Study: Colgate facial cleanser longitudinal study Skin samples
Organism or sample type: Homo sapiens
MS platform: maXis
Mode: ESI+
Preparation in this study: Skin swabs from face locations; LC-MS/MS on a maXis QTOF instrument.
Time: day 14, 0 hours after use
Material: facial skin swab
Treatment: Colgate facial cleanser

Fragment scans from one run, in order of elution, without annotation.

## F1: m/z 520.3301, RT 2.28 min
>70%: 520.325
30-70%: 503.307
10-30%: 110.073; 133.090; 177.114; 209.093; 233.077; 246.926; 252.114; 280.116; 295.133; 334.863; 343.101; 433.214; 451.972; 501.820; 504.332
<10%: 244.134

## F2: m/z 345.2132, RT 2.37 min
>70%: 97.103; 106.044; 141.118; 143.105; 149.100; 189.123; 212.086; 263.159; 275.110; 327.210
30-70%: 155.105; 158.093; 213.088; 213.160; 214.155; 264.174; 309.102; 328.210

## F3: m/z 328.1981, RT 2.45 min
>70%: 311.166
30-70%: 133.090; 175.040; 199.151; 283.174
10-30%: 107.050; 149.105; 172.135; 173.067; 175.914; 198.133; 206.032; 275.167; 295.106; 295.169; 311.198; 313.168; 322.197

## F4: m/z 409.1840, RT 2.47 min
>70%: 407.190
10-30%: 409.187
<10%: 157.131; 175.131; 235.095; 249.112; 277.155; 349.182; 350.191

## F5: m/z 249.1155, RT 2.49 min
>70%: 249.116
10-30%: 161.062; 171.995; 191.053; 207.093; 225.027; 233.077; 233.136
<10%: 107.084; 123.908; 185.099; 187.072; 189.043; 231.159

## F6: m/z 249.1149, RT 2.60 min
>70%: 249.112
10-30%: 113.056; 133.968; 159.082; 172.104; 173.129; 187.076; 213.106; 224.077; 231.109; 232.136; 233.067
<10%: 123.077; 150.150; 185.154; 214.113; 227.104; 231.068

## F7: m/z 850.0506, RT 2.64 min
>70%: 808.006
10-30%: 675.992; 808.997; 850.052
<10%: 126.053; 299.950; 347.994; 359.956; 388.994; 389.241; 451.955; 460.981; 543.959; 561.985; 563.965; 605.209; 635.969; 810.012

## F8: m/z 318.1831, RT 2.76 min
>70%: 301.154; 318.186
30-70%: 116.068; 123.090; 132.077; 167.062; 225.128; 263.135; 265.134; 298.013
10-30%: 110.974; 159.092; 165.070; 188.067; 205.098; 238.123; 300.252; 301.193

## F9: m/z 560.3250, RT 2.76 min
>70%: 503.299
30-70%: 99.044; 103.040; 181.044; 201.123; 227.169; 235.113; 267.110; 271.099; 283.171; 295.135; 301.168; 305.200; 362.185; 543.285; 547.333; 557.275; 560.323

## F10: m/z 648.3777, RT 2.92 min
>70%: 648.381
30-70%: 133.087; 173.083; 260.158; 635.393
10-30%: 95.039; 132.078; 155.069; 199.188; 233.112; 265.163; 267.165; 281.187; 293.136; 591.363; 619.424; 631.365; 632.364

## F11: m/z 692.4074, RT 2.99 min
>70%: 692.400
30-70%: 117.092; 429.178; 679.403
10-30%: 89.058; 99.040; 163.052; 181.058; 181.102; 221.121; 239.140; 302.103; 358.071; 439.229; 456.257; 488.080; 635.374; 675.375

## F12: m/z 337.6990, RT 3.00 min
>70%: 133.085
30-70%: 89.060; 177.119
10-30%: 103.042; 121.039; 122.067; 144.078; 151.067; 173.083; 182.068; 210.121; 222.139; 240.105; 249.119; 277.095; 319.169; 319.299; 329.695
